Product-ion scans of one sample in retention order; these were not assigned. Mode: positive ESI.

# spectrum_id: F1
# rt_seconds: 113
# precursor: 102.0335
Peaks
88.0203(1.000)
79.0197(0.731)
84.9589(0.270)

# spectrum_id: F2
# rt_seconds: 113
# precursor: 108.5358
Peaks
87.0060(1.000)
96.0046(0.755)
88.9685(0.388)
95.9792(0.224)

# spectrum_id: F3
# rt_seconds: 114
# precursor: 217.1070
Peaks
155.1091(1.000)
183.1018(0.828)
165.0887(0.600)
133.0438(0.510)
188.0692(0.476)
181.0853(0.427)
142.9935(0.407)
173.0992(0.379)
210.1278(0.365)
194.9354(0.331)
200.0997(0.331)
139.0676(0.317)
121.0985(0.310)
199.0929(0.310)
145.1003(0.303)
111.1103(0.290)
157.8494(0.041)

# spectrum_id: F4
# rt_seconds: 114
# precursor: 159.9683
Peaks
159.9659(1.000)
141.9761(0.428)
148.9764(0.403)
118.9467(0.395)
97.9662(0.386)
141.0901(0.386)
141.9593(0.370)
125.0927(0.344)
84.9607(0.328)
142.0940(0.302)
136.0831(0.151)
138.9621(0.050)

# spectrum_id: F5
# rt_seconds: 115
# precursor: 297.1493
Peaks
177.0857(1.000)
297.1480(0.641)
136.0784(0.556)
147.9566(0.547)
179.0925(0.530)
211.8430(0.521)
205.1038(0.479)
255.0198(0.479)
236.1110(0.461)
237.1193(0.461)
183.0950(0.444)
176.1569(0.427)
279.2321(0.419)
255.0992(0.393)
131.1019(0.359)
279.1925(0.359)
268.0031(0.350)
295.1691(0.333)
283.1891(0.316)
280.1397(0.291)
218.9382(0.265)
279.0793(0.103)
236.1904(0.068)

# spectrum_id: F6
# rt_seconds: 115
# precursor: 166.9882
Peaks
139.1106(1.000)
151.1119(0.699)
120.9825(0.615)
151.0928(0.554)
166.9842(0.494)
131.0677(0.446)

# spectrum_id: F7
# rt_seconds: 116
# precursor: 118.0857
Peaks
118.0878(1.000)
99.0454(0.293)
100.0331(0.229)
77.9576(0.194)

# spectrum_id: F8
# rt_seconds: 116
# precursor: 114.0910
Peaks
114.0929(1.000)
82.5357(0.374)
97.4769(0.143)
102.8684(0.033)

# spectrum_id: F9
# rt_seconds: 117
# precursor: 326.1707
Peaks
326.1721(1.000)
159.0782(0.548)
138.1408(0.508)
237.0498(0.468)
265.1697(0.460)
284.9986(0.403)
285.2806(0.395)
168.9139(0.387)
264.1736(0.371)
275.2009(0.371)
309.1285(0.371)
282.1932(0.363)
166.0838(0.323)
189.0493(0.314)
275.1613(0.274)
307.1952(0.274)
311.1625(0.258)
303.1841(0.242)
218.8147(0.169)
287.9460(0.048)

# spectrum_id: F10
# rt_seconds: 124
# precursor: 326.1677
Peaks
326.1696(1.000)
156.0714(0.922)
253.1822(0.681)
118.0855(0.621)
115.0912(0.612)
125.0439(0.586)
124.0854(0.569)
117.9862(0.517)
139.0912(0.509)
165.0410(0.509)
111.9460(0.457)
209.0891(0.440)
324.2549(0.440)
157.0763(0.405)
105.0311(0.379)
265.9507(0.379)
281.1792(0.371)
203.0395(0.354)
226.1117(0.354)
233.0878(0.354)
311.2575(0.354)
265.1700(0.336)
232.8936(0.319)
307.0074(0.319)
199.0707(0.302)
279.1528(0.302)
112.0870(0.276)
308.2312(0.276)

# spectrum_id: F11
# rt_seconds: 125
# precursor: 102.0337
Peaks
88.0222(1.000)
81.5203(0.577)
90.5222(0.500)
99.4495(0.469)
99.5331(0.461)

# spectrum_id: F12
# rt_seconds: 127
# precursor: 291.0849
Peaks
139.0362(1.000)
123.0488(0.494)
196.7884(0.436)
239.9880(0.401)
234.0355(0.390)
169.0509(0.384)
156.0985(0.378)
230.0655(0.378)
107.0671(0.355)
147.0416(0.349)
151.0362(0.343)
165.0549(0.343)
140.0441(0.337)
95.0506(0.331)
237.7420(0.331)
197.1148(0.326)
227.0661(0.320)
104.9658(0.308)
111.0621(0.302)
273.0812(0.302)
161.0601(0.279)
246.0682(0.273)
249.0678(0.262)
174.1050(0.256)
211.1435(0.256)
119.0509(0.250)
161.1282(0.250)
173.8690(0.250)

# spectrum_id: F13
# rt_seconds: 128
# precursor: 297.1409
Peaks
297.1381(1.000)
169.0586(0.787)
190.1579(0.401)
195.0688(0.401)
187.0946(0.327)
198.1348(0.327)
194.1010(0.322)
279.2489(0.317)
207.0587(0.302)
215.0903(0.287)
137.0565(0.277)
139.0349(0.277)
136.0739(0.272)
125.0949(0.267)
280.1133(0.262)
295.1282(0.262)
177.1108(0.252)
178.0831(0.248)
278.1438(0.248)
284.1770(0.248)
173.0940(0.243)
260.1278(0.223)
263.1020(0.223)
171.8773(0.218)
166.0856(0.208)
183.1027(0.203)
236.1316(0.203)
237.1600(0.198)

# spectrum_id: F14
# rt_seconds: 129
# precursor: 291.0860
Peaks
139.0387(1.000)
291.0829(0.867)
123.0453(0.828)
232.1295(0.656)
267.1741(0.641)
264.0703(0.578)
124.0521(0.570)
161.0670(0.547)
170.0345(0.523)
165.0529(0.500)
140.0418(0.469)
169.0819(0.461)
235.1011(0.461)
135.0416(0.438)
236.0867(0.422)
253.0049(0.422)
147.0441(0.414)
184.0912(0.398)
231.1372(0.391)
203.0847(0.383)
123.0798(0.375)
127.0883(0.375)
257.1450(0.352)
117.0530(0.336)
215.0903(0.320)
216.0856(0.320)
275.1449(0.320)
289.2429(0.320)

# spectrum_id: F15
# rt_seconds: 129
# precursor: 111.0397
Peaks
99.0147(1.000)
88.0241(0.338)
105.0147(0.287)
108.0183(0.277)
99.0930(0.118)

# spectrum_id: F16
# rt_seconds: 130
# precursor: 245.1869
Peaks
245.1883(1.000)
86.0950(0.785)
187.0964(0.715)
169.0819(0.604)
85.0267(0.583)
234.0781(0.472)
133.0278(0.451)
132.0302(0.438)
202.1594(0.438)
149.0954(0.424)
153.0905(0.417)
183.0247(0.417)
132.1054(0.410)
211.0915(0.403)
222.9362(0.382)
199.1772(0.347)
192.0404(0.340)
203.0280(0.340)
158.1194(0.312)
210.1452(0.312)
183.0973(0.306)
211.1320(0.278)
229.2732(0.222)
232.9450(0.208)
214.0798(0.201)
175.0690(0.139)

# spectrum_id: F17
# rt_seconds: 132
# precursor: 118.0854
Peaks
118.0857(1.000)
99.0791(0.165)

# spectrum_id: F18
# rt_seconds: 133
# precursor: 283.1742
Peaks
133.0828(1.000)
177.1082(0.866)
226.0966(0.706)
89.0637(0.656)
190.1442(0.538)
104.0635(0.529)
219.1737(0.529)
135.1017(0.513)
149.0590(0.496)
204.9872(0.496)
237.9751(0.496)
180.0943(0.479)
85.0634(0.471)
188.0666(0.462)
221.9637(0.445)
223.1351(0.420)
186.0655(0.412)
210.0588(0.319)
267.1449(0.303)
162.0885(0.227)
281.1423(0.227)
223.1054(0.202)

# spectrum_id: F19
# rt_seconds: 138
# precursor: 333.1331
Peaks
149.0584(1.000)
167.0721(0.677)
173.1271(0.319)
137.0577(0.298)
139.0606(0.262)
124.0476(0.259)
158.0843(0.248)
149.1293(0.238)
331.1422(0.238)
135.0785(0.216)
150.0678(0.216)
183.0757(0.216)
219.0618(0.202)
111.9816(0.199)
161.0600(0.199)
133.0828(0.195)
90.0499(0.188)
168.0598(0.188)
86.0947(0.184)
96.0766(0.184)
167.0948(0.181)
201.1254(0.181)
316.2149(0.181)
138.0592(0.177)
303.1114(0.170)
315.1200(0.170)
97.0671(0.156)
286.1240(0.156)

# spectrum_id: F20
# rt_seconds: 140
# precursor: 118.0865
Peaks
118.0857(1.000)
99.9497(0.150)

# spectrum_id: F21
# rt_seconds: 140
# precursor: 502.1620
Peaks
502.1592(1.000)
317.0837(0.325)
500.1493(0.251)
195.0938(0.247)
177.0103(0.225)
281.1257(0.222)
223.1351(0.214)
298.1378(0.214)
134.0570(0.210)
171.1172(0.207)
381.1580(0.207)
120.0834(0.199)
129.0975(0.199)
213.1182(0.199)
408.9222(0.199)
394.1126(0.196)
104.1020(0.192)
179.1059(0.192)
396.7493(0.188)
441.2087(0.188)
229.1318(0.185)
270.0347(0.185)
249.0741(0.177)
391.1820(0.170)
244.1355(0.166)
248.0242(0.166)
278.1306(0.166)
409.2398(0.166)

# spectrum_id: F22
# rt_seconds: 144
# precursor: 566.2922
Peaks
566.2917(1.000)
563.3225(0.338)
564.6385(0.329)
250.0916(0.314)
377.1862(0.309)
405.1401(0.304)
467.1808(0.304)
564.2418(0.304)
193.0527(0.300)
461.2317(0.295)
167.0742(0.280)
332.1922(0.266)
559.3557(0.251)
195.0188(0.246)
555.2587(0.246)
385.2166(0.242)
264.1316(0.237)
365.1379(0.237)
351.1548(0.232)
356.9752(0.232)
563.1185(0.227)
247.1015(0.222)
317.1666(0.222)
381.1928(0.222)
182.1248(0.217)
246.9890(0.217)
182.0926(0.213)
211.1002(0.213)

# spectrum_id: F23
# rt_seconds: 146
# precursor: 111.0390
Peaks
87.0052(1.000)
91.0278(0.619)
88.0241(0.571)
108.0161(0.571)
99.0158(0.484)
96.0104(0.389)
99.0514(0.151)

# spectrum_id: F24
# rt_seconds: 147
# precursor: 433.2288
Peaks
256.1279(1.000)
415.2150(0.710)
245.0805(0.631)
302.1317(0.605)
230.1299(0.588)
185.0522(0.570)
416.2279(0.570)
284.1246(0.535)
129.0997(0.526)
163.8446(0.518)
340.1413(0.518)
188.1074(0.509)
270.0639(0.509)
126.0505(0.500)
182.0791(0.500)
320.6704(0.500)
286.1407(0.491)
277.1400(0.482)
285.1188(0.482)
303.1279(0.474)
191.0745(0.465)
238.1099(0.465)
251.1426(0.456)
354.2234(0.456)
130.0592(0.447)
151.0337(0.447)
218.0977(0.447)
263.1341(0.447)

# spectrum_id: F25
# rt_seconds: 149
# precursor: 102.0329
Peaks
88.0211(1.000)
97.0275(0.928)
79.0214(0.898)

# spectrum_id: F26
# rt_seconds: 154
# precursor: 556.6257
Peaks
347.1510(1.000)
556.6279(0.918)
186.1198(0.867)
175.0733(0.837)
550.9464(0.763)
110.0706(0.733)
253.0925(0.696)
544.5094(0.607)
153.0512(0.548)
553.7563(0.526)
352.1578(0.519)
231.0224(0.511)
423.2481(0.511)
156.0688(0.496)
286.1880(0.496)
328.1287(0.496)
348.6747(0.496)
167.0717(0.489)
297.0645(0.489)
359.1458(0.481)
173.1568(0.474)
414.2458(0.474)
551.6485(0.474)
183.0597(0.459)
529.2496(0.459)
129.1003(0.452)
221.1560(0.452)
258.1630(0.452)

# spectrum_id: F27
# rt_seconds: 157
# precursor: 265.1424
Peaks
213.1152(1.000)
243.1115(0.756)
241.0361(0.588)
229.0865(0.580)
189.0547(0.571)
236.1050(0.538)
159.0787(0.496)
141.1005(0.487)
86.0969(0.471)
159.1183(0.462)
192.0982(0.462)
124.0831(0.454)
226.1145(0.445)
205.0071(0.437)
185.0635(0.428)
231.1311(0.395)
157.0836(0.370)
185.0986(0.370)
204.1115(0.353)
173.1123(0.319)
190.0346(0.294)
220.9460(0.260)

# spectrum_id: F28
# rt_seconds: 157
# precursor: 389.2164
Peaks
186.1238(1.000)
308.1786(0.780)
371.2309(0.763)
149.1026(0.687)
171.0782(0.636)
151.0411(0.593)
344.6881(0.585)
129.1025(0.576)
355.1833(0.551)
279.1592(0.542)
372.0036(0.534)
102.1097(0.525)
319.1310(0.525)
187.1069(0.517)
189.1153(0.508)
110.0692(0.500)
230.1197(0.500)
215.1165(0.491)
232.1234(0.491)
163.0695(0.483)
132.1022(0.475)
199.0649(0.475)
273.1239(0.475)
300.1388(0.475)
212.0688(0.466)
95.0855(0.458)
126.0618(0.458)
252.0603(0.458)

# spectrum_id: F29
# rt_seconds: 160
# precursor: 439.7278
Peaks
437.2350(1.000)
129.0994(0.851)
186.1236(0.625)
221.0759(0.542)
120.0812(0.536)
131.1155(0.512)
84.0845(0.476)
245.1428(0.470)
431.2257(0.458)
348.6521(0.447)
198.1627(0.435)
430.4804(0.435)
257.1321(0.417)
141.0967(0.411)
199.0804(0.411)
228.1396(0.411)
366.9177(0.405)
419.0783(0.405)
407.2433(0.387)
231.0736(0.381)
268.1431(0.381)
419.1922(0.381)
290.1800(0.375)
379.2351(0.363)
131.0677(0.357)
86.1024(0.351)
386.1729(0.345)
390.2267(0.345)

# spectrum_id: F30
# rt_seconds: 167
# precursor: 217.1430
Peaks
217.1404(1.000)
173.0811(0.695)
155.0681(0.672)
171.0730(0.609)
133.0461(0.586)
204.0575(0.555)
200.0731(0.477)
113.0571(0.469)
129.0546(0.469)
151.0509(0.469)
101.0598(0.453)
158.1243(0.399)
130.0955(0.391)
186.0790(0.360)
159.0757(0.352)
179.8383(0.328)
201.0952(0.313)
158.0744(0.297)
181.0907(0.297)
169.0664(0.281)
182.2348(0.117)
194.0179(0.109)

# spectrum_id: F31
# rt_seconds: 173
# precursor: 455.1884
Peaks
181.0502(1.000)
239.0875(0.732)
322.1711(0.284)
435.3323(0.276)
209.0898(0.234)
432.4257(0.208)
377.1671(0.189)
182.0444(0.183)
155.0666(0.180)
239.1337(0.180)
441.4427(0.180)
92.0588(0.172)
453.3401(0.169)
213.0776(0.166)
365.2216(0.166)
369.1910(0.166)
140.0682(0.158)
177.0553(0.158)
190.1607(0.158)
207.1017(0.155)
430.1262(0.152)
227.0953(0.149)
249.1150(0.149)
86.0951(0.146)
325.1610(0.146)
392.7129(0.146)
115.0507(0.144)
146.0935(0.144)

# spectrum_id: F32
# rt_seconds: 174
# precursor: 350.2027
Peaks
317.1808(1.000)
207.0653(0.975)
166.0712(0.861)
295.7094(0.848)
163.1026(0.835)
209.1121(0.684)
152.0495(0.671)
276.0526(0.671)
319.1136(0.671)
273.1242(0.621)
335.1447(0.582)
179.0715(0.570)
207.0360(0.570)
307.0875(0.570)
333.2949(0.557)
127.1086(0.545)
154.8766(0.545)
181.0508(0.545)
322.9425(0.545)
153.0931(0.532)
166.0891(0.532)
185.1367(0.519)
288.0914(0.506)
317.1533(0.494)
340.0978(0.494)
330.8533(0.481)
334.1665(0.481)
220.0754(0.468)

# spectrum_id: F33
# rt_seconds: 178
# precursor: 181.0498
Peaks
181.0474(1.000)
93.0322(0.220)
159.9685(0.213)
163.0051(0.213)
131.9843(0.196)
171.0678(0.196)
164.9789(0.186)
153.0561(0.182)
157.9844(0.182)
165.0913(0.175)
123.0790(0.165)
97.9702(0.131)
162.9629(0.096)
178.9250(0.082)
119.0682(0.076)

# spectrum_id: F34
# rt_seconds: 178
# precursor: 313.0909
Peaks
151.0452(1.000)
173.1306(0.409)
220.0604(0.409)
179.1059(0.371)
149.0565(0.339)
295.1761(0.333)
180.0116(0.317)
253.1393(0.306)
257.8084(0.301)
125.0571(0.290)
199.1295(0.285)
215.1107(0.274)
235.1283(0.274)
166.1402(0.269)
265.1827(0.269)
141.0627(0.258)
184.0642(0.258)
211.0828(0.258)
243.1456(0.258)
311.1836(0.253)
99.0811(0.247)
259.1604(0.247)
202.9883(0.242)
191.0773(0.237)
273.0023(0.237)
195.0965(0.231)
261.1483(0.231)
297.1672(0.231)

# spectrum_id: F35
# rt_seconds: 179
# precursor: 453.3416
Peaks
453.3429(1.000)
210.1519(0.381)
415.9182(0.358)
189.0656(0.300)
451.2271(0.292)
172.0754(0.261)
152.0444(0.258)
363.1440(0.254)
391.0755(0.254)
181.0534(0.246)
434.3083(0.242)
126.0238(0.227)
151.0417(0.227)
226.1951(0.223)
211.1665(0.215)
228.1307(0.215)
433.0953(0.215)
262.1837(0.212)
359.1832(0.212)
140.0822(0.208)
209.1691(0.208)
210.0818(0.208)
265.0758(0.208)
298.1960(0.204)
303.0906(0.204)
365.0695(0.204)
435.3346(0.204)
182.1892(0.200)

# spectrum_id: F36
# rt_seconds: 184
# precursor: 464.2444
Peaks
352.1613(1.000)
141.1454(0.741)
188.0720(0.704)
127.0435(0.685)
205.1167(0.667)
430.7281(0.648)
253.1174(0.639)
242.0372(0.621)
306.1648(0.611)
424.2300(0.602)
129.0999(0.574)
380.9832(0.574)
268.0782(0.565)
168.1114(0.546)
225.1530(0.537)
325.1071(0.537)
357.1780(0.537)
443.7385(0.537)
118.0829(0.519)
211.1088(0.509)
459.9901(0.509)
198.1041(0.500)
269.0946(0.500)
170.0656(0.481)
427.1791(0.481)
186.1685(0.472)
227.0601(0.472)

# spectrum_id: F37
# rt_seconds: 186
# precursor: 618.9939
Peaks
618.9935(1.000)
550.0249(0.454)
137.0938(0.391)
554.5659(0.367)
214.1177(0.357)
582.8277(0.348)
243.1643(0.338)
385.3884(0.338)
554.0557(0.338)
129.0637(0.333)
171.0782(0.333)
298.1431(0.319)
162.0785(0.314)
351.2407(0.314)
526.3312(0.309)
572.8119(0.309)
588.3261(0.304)
392.7208(0.300)
485.1347(0.300)
485.9100(0.300)
517.2991(0.300)
203.1244(0.295)
307.1118(0.295)
245.0745(0.285)
253.0890(0.285)
508.3183(0.285)
574.2402(0.285)
110.0672(0.280)

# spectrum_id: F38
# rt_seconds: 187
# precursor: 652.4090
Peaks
652.4033(1.000)
285.1312(0.603)
369.1297(0.392)
493.2862(0.392)
393.1949(0.383)
619.2684(0.373)
369.2214(0.340)
388.1150(0.340)
337.1964(0.330)
649.2958(0.311)
145.0500(0.306)
332.0494(0.306)
534.0116(0.306)
133.0833(0.302)
381.2199(0.297)
559.1769(0.297)
637.1253(0.297)
283.1892(0.292)
227.1319(0.287)
249.0678(0.278)
391.1739(0.278)
591.2466(0.278)
366.9978(0.273)
154.0266(0.268)
193.1190(0.268)
389.1938(0.263)
177.1081(0.258)
353.1618(0.258)

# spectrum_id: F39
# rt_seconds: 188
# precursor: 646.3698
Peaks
129.0996(1.000)
646.3656(0.859)
186.1231(0.479)
274.1497(0.404)
79.0549(0.375)
641.7537(0.333)
159.0969(0.324)
482.1786(0.310)
156.0860(0.305)
143.1147(0.291)
195.0769(0.291)
320.1045(0.291)
435.1204(0.291)
590.0528(0.286)
137.0564(0.282)
557.6498(0.282)
247.1318(0.272)
261.0871(0.272)
616.3280(0.272)
641.6035(0.268)
344.1676(0.263)
547.3141(0.263)
153.0535(0.258)
285.1226(0.258)
139.0511(0.253)
243.0741(0.253)
307.9724(0.253)
503.1229(0.253)

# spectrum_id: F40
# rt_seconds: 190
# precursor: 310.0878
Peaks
291.1333(1.000)
169.0663(0.789)
293.1499(0.760)
245.0938(0.720)
291.0974(0.583)
211.0722(0.577)
223.0845(0.451)
292.1054(0.394)
121.0372(0.383)
167.0730(0.377)
248.0710(0.377)
224.0237(0.371)
95.0486(0.354)
294.1215(0.354)
127.0703(0.349)
294.1522(0.349)
175.1110(0.343)
212.0600(0.343)
293.1949(0.343)
99.0236(0.337)
201.0161(0.332)
225.0902(0.332)
275.2007(0.332)
205.0611(0.326)
111.0830(0.320)
236.1293(0.320)
237.0772(0.320)
140.0398(0.314)

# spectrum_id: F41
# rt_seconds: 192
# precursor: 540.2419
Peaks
221.1168(1.000)
181.0518(0.355)
163.0739(0.349)
161.0601(0.337)
343.1019(0.316)
331.1546(0.287)
352.1464(0.284)
351.1782(0.272)
177.0928(0.233)
154.1648(0.224)
492.5271(0.218)
151.0716(0.215)
366.1452(0.209)
287.1269(0.191)
177.0182(0.188)
287.1775(0.185)
306.2482(0.185)
372.1838(0.185)
300.1491(0.182)
146.0429(0.179)
269.1142(0.179)
363.1728(0.176)
350.1906(0.173)
520.3462(0.170)
199.0593(0.167)
284.0564(0.167)
313.0914(0.167)
349.0935(0.164)

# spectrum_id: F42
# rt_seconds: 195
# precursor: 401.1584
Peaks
383.1447(1.000)
340.0239(0.727)
195.1214(0.688)
181.1254(0.578)
307.0905(0.562)
277.1012(0.547)
391.0989(0.547)
321.1190(0.523)
212.0967(0.500)
317.1239(0.500)
164.0507(0.484)
117.0894(0.469)
309.0794(0.469)
315.0881(0.453)
167.0690(0.445)
202.0998(0.445)
211.0958(0.438)
274.1365(0.438)
384.1635(0.438)
347.2540(0.430)
340.1339(0.422)
158.0692(0.414)
384.0817(0.414)
138.0894(0.406)
245.0587(0.406)
330.1093(0.406)
168.9965(0.391)
236.0712(0.391)

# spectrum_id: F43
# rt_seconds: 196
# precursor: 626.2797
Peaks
181.0532(1.000)
599.8089(0.872)
160.1330(0.743)
303.0837(0.734)
315.1577(0.716)
237.0437(0.707)
623.8876(0.707)
297.1427(0.661)
357.1892(0.624)
131.0427(0.605)
580.9763(0.605)
155.0645(0.596)
351.1895(0.587)
229.1407(0.578)
250.0570(0.578)
172.1172(0.569)
182.0899(0.560)
554.5656(0.560)
447.2041(0.550)
615.8646(0.550)
326.1007(0.542)
120.0790(0.532)
308.1890(0.532)
369.0847(0.532)
397.2363(0.532)
382.2212(0.523)
564.9597(0.523)
298.1549(0.514)

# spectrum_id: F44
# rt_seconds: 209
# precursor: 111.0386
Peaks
96.0103(1.000)
99.0157(0.884)

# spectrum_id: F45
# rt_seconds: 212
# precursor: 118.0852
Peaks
118.0865(1.000)
116.9647(0.280)
117.9644(0.172)
118.0400(0.081)

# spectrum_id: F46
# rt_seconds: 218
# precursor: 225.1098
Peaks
225.1068(1.000)
169.1205(0.695)
122.8901(0.610)
217.1123(0.585)
207.0728(0.559)
189.0928(0.542)
105.0370(0.517)
131.0881(0.508)
121.0962(0.475)
202.1054(0.441)
153.0879(0.424)
195.1158(0.415)
181.0852(0.398)
97.9642(0.381)
147.1186(0.356)
209.8483(0.246)
193.0442(0.127)
110.1192(0.051)
196.0360(0.051)

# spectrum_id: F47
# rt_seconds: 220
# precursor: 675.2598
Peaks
151.0825(1.000)
151.0402(0.624)
156.0785(0.500)
313.0888(0.463)
447.0775(0.444)
181.0590(0.438)
309.1037(0.420)
491.0056(0.420)
464.0060(0.414)
672.7023(0.401)
269.1921(0.389)
331.1491(0.389)
132.1032(0.376)
162.0656(0.364)
514.6205(0.364)
667.0992(0.364)
344.1122(0.352)
363.1762(0.352)
555.7453(0.352)
567.2437(0.352)
86.0968(0.346)
548.9568(0.346)
612.0908(0.346)
253.1785(0.340)
259.0897(0.340)
334.0132(0.340)
548.3422(0.340)
177.0524(0.333)

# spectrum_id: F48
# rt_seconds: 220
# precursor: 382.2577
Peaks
382.2560(1.000)
290.2068(0.417)
273.2682(0.285)
339.3532(0.267)
206.1527(0.257)
335.9451(0.226)
302.1358(0.212)
163.0667(0.205)
239.0739(0.205)
243.0524(0.205)
207.1157(0.201)
149.1024(0.198)
177.1185(0.198)
199.1488(0.194)
267.1282(0.194)
322.9203(0.194)
80.0229(0.184)
143.0885(0.184)
153.0608(0.184)
291.2219(0.184)
143.1052(0.181)
308.2188(0.181)
345.1197(0.181)
354.1783(0.181)
171.1014(0.174)
226.0036(0.174)
300.1591(0.170)
303.2114(0.170)

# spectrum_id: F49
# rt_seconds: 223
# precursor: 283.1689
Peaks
107.0498(1.000)
189.1284(0.321)
108.0517(0.271)
121.1072(0.248)
124.0432(0.237)
281.1555(0.225)
143.1029(0.210)
133.0609(0.202)
167.0999(0.202)
95.0835(0.195)
187.0021(0.191)
247.1701(0.191)
114.0591(0.176)
253.0744(0.176)
264.2317(0.172)
147.0826(0.168)
265.2473(0.164)
122.0564(0.156)
155.1115(0.156)
243.2292(0.156)
150.9018(0.153)
181.1201(0.130)
175.1400(0.126)
239.1571(0.126)
203.0024(0.122)
180.1369(0.073)
135.1131(0.061)

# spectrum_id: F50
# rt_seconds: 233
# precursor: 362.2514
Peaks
181.0505(1.000)
163.0766(0.722)
303.1909(0.572)
196.1251(0.389)
151.1046(0.372)
193.1078(0.344)
236.1446(0.344)
303.0213(0.328)
330.1047(0.322)
345.1863(0.322)
143.1052(0.317)
333.2145(0.311)
189.1093(0.306)
245.1453(0.306)
301.1131(0.306)
238.0792(0.300)
182.0442(0.294)
327.2159(0.294)
101.0617(0.289)
115.0569(0.289)
226.0815(0.283)
237.0527(0.283)
291.1934(0.283)
325.2001(0.278)
332.0905(0.278)
161.0953(0.272)
125.0949(0.267)
183.1025(0.267)

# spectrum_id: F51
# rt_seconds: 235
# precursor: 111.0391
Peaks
74.9816(1.000)
87.0052(0.826)
99.0118(0.750)
88.0240(0.163)

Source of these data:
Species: Homo sapiens
Acquired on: maXis
Study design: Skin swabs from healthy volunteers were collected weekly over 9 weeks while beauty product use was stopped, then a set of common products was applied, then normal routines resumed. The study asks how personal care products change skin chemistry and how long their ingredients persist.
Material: skin swab, Arm
Method: C18 positive ESI, maXis Q-TOF
Time: week 9
Clinical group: healthy
Treatment: personal products resumed
Title: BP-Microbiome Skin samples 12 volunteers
